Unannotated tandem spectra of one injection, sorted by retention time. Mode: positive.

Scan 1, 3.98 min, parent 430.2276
206.488 100
298.964 98

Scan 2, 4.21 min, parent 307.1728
85.084 2
105.033 1
153.110 2
185.136 100
186.139 8
275.146 1
307.172 68

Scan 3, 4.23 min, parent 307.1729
85.084 2
105.033 1
153.110 2
185.136 100
186.139 8
275.146 1
307.172 79

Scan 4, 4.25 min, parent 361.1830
343.120 2
344.150 2
361.181 100

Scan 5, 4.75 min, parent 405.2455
275.108 1
345.137 1
361.162 1
373.136 1
373.174 1
387.146 1
387.188 1
405.244 100

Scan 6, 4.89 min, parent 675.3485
176.106 27
177.110 4
206.117 3
216.102 1
234.112 3
293.149 1
601.346 23
602.349 12
603.351 2
675.346 100

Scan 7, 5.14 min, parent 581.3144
53.901 4
80.945 4
101.078 5
113.059 5
119.883 4
121.101 4
125.059 5
135.079 4
137.058 4
137.096 4
141.066 7
147.143 4
151.075 9
157.099 4
165.091 4
167.107 4
169.086 4
175.074 4
180.184 7
203.958 5
205.925 4
217.154 4
411.134 4
451.130 4
456.096 5
537.321 5
563.167 5
581.318 100

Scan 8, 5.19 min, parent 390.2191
316.159 1
326.142 1
326.177 1
328.192 1
330.136 1
330.171 1
344.152 1
344.184 1
354.172 1
354.241 3
358.129 1
358.167 1
362.159 1
372.148 2
372.181 2
372.217 1
390.219 100

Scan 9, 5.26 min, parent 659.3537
176.106 24
177.110 3
206.117 3
216.101 1
234.111 4
585.351 21
586.354 9
659.351 100

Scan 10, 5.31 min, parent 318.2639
152.023 1
244.098 1
244.141 1
258.076 1
258.110 2
258.153 1
268.094 1
272.130 2
272.167 1
276.124 1
276.162 1
282.152 1
286.104 1
300.126 3
300.154 3
300.195 1
300.252 7
318.266 100

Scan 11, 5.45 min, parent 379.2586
196.096 2
203.106 1
241.122 1
255.100 1
255.138 2
257.116 1
259.096 1
259.132 2
273.147 2
283.131 2
287.129 1
287.163 2
297.149 2
301.108 1
301.144 3
315.159 3
319.119 1
319.155 2
333.133 1
333.171 3
335.146 1
343.154 3
347.120 3
347.159 1
361.128 1
361.165 5
361.247 9
379.258 100

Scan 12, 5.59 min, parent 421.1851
123.081 5
161.096 5
241.123 5
260.091 7
278.102 26
283.132 6
296.112 6
297.149 6
301.145 5
311.164 5
315.124 5
315.160 7
325.142 6
339.156 6
343.119 5
343.155 8
357.170 9
359.183 5
361.165 7
375.143 5
375.181 7
377.156 7
385.161 6
389.124 5
389.163 5
403.127 7
403.175 16
421.188 100

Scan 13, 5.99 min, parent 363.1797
215.107 6
217.120 5
229.121 5
241.121 5
243.100 6
243.137 6
257.116 9
257.152 10
267.137 6
271.129 6
271.169 8
275.126 7
281.154 7
285.112 10
285.146 12
299.126 5
299.162 17
303.123 9
303.157 12
317.136 10
317.172 20
319.155 6
327.156 11
331.119 8
331.152 6
345.131 10
345.167 26
363.176 100

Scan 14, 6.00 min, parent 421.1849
89.059 8
121.064 12
122.068 6
133.085 8
149.096 5
165.091 10
166.095 6
241.123 5
269.117 5
283.132 7
297.148 8
301.144 5
315.157 6
325.143 8
329.174 7
343.154 11
357.171 8
359.184 6
361.166 9
371.148 6
375.180 9
377.155 7
377.195 5
385.163 10
389.161 8
403.172 16
403.215 5
421.190 100

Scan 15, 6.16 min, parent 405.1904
144.986 5
147.079 5
229.142 12
273.168 5
281.153 7
285.145 6
295.168 5
299.134 5
299.163 5
309.149 5
313.141 6
313.178 5
323.168 6
327.124 5
327.159 10
341.174 9
345.137 6
345.169 8
355.150 5
359.143 5
359.185 9
361.162 7
369.169 9
373.128 7
373.166 7
387.134 7
387.181 15
405.193 100

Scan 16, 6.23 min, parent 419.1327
189.091 30
217.123 30
243.138 30
267.139 31
299.128 30
313.179 31
321.022 48
323.166 43
327.159 31
333.096 29
337.177 39
341.138 47
341.176 52
346.191 33
355.154 35
355.191 65
359.149 54
359.180 46
373.159 52
373.203 51
375.140 34
375.177 54
383.149 29
383.184 46
387.139 62
401.115 51
401.157 52
401.196 100

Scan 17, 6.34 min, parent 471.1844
111.081 3
133.101 3
135.081 3
145.102 3
147.081 3
149.096 4
161.097 4
163.112 3
173.096 3
191.107 3
195.062 13
201.091 3
213.073 13
215.127 34
216.130 33
253.069 4
257.119 3
281.099 43
299.109 30
367.135 23
379.190 4
385.145 19
425.233 3
427.207 4
435.208 3
453.188 5
453.230 4
471.191 100

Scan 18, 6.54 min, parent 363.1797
109.101 4
173.096 5
175.111 4
229.121 5
243.101 6
243.136 6
257.115 6
257.152 8
267.137 5
271.131 6
271.169 6
281.151 5
285.110 6
285.147 12
289.142 6
299.162 14
303.123 7
303.158 10
313.142 4
317.138 5
317.173 17
327.157 13
331.116 4
331.153 9
345.134 5
345.168 21
345.205 7
363.174 100

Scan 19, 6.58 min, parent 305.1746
151.075 18
189.090 9
189.127 9
199.111 7
201.126 7
203.106 7
207.137 9
213.091 6
217.121 10
227.106 10
227.142 11
229.121 7
231.101 14
231.136 10
241.158 10
245.080 7
245.116 25
245.152 24
247.132 9
259.094 12
259.130 12
259.169 21
269.153 12
273.110 9
277.139 8
287.126 13
287.163 39
305.178 100

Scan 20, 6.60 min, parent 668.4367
88.039 31
107.085 12
111.080 12
121.101 13
133.101 8
135.117 13
137.096 9
151.110 10
155.106 25
161.096 10
175.148 20
179.106 9
184.073 11
185.117 12
193.122 13
211.131 20
254.211 10
257.137 11
280.188 26
291.231 8
298.200 74
376.282 8
394.292 8
614.403 9
624.441 11
632.414 18
650.424 36
668.438 100

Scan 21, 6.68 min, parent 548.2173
122.096 27
135.037 4
164.106 8
182.117 100
423.423 4
428.669 4
461.090 4
488.189 6
548.209 13

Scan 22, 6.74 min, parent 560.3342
77.999 2
82.013 2
107.085 2
156.102 7
171.115 3
177.092 2
425.412 2
468.288 4
486.297 15
524.308 9
542.270 2
542.324 18
560.329 100

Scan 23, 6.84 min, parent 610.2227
100.112 1
104.106 1
144.102 2
162.112 1
184.073 21
236.148 5
244.740 1
370.220 1
424.266 1
464.299 26
482.309 100
520.737 1
610.216 4

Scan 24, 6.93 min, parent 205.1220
85.028 1
107.084 1
119.085 1
121.064 1
121.101 2
131.085 2
133.100 1
135.080 1
145.064 2
145.101 6
147.080 1
149.059 2
149.096 2
159.080 2
159.116 4
161.095 1
161.132 1
163.075 2
163.111 6
173.059 1
173.096 1
177.053 1
177.090 3
177.126 3
187.074 2
187.111 4
190.076 1
205.120 100

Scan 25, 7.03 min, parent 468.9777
156.102 1
169.013 5
174.067 12
175.075 5
176.079 1
186.015 2
193.158 1
300.971 1
324.061 1
326.950 1
342.072 1
468.976 100

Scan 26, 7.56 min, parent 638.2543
62.006 2
63.022 2
67.911 2
70.950 2
73.095 2
146.990 2
175.223 2
184.072 7
236.148 6
265.067 2
275.133 2
353.896 2
365.129 2
400.173 2
410.276 2
439.163 2
486.062 2
492.330 24
510.340 100

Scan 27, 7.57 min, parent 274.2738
273.065 2
274.077 76
274.097 2
274.128 5
274.183 3
274.273 100

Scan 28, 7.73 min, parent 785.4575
52.054 3
63.030 4
107.085 3
135.080 3
137.932 4
147.103 3
176.956 4
184.074 6
185.109 4
244.263 7
245.268 4
288.279 8
435.061 4
529.350 6
576.175 4
591.275 4
653.390 3
689.409 11
707.423 34
725.433 76
767.453 15
781.221 4
785.456 100

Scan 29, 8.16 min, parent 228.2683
227.084 6
227.999 16
228.093 37
228.141 2
228.268 100

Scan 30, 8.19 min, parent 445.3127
95.085 3
109.064 4
109.100 4
119.085 5
121.100 4
133.100 4
135.080 4
135.116 3
145.100 3
149.095 4
151.075 4
155.010 4
161.095 4
173.095 5
185.095 4
187.111 4
205.122 3
245.151 3
271.168 4
275.108 4
292.260 5
311.198 3
367.151 3
381.203 4
385.159 4
401.190 5
427.206 6
445.314 100

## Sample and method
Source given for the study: environmental samples
Instrument: LTQ Orbitrap Elite
Sample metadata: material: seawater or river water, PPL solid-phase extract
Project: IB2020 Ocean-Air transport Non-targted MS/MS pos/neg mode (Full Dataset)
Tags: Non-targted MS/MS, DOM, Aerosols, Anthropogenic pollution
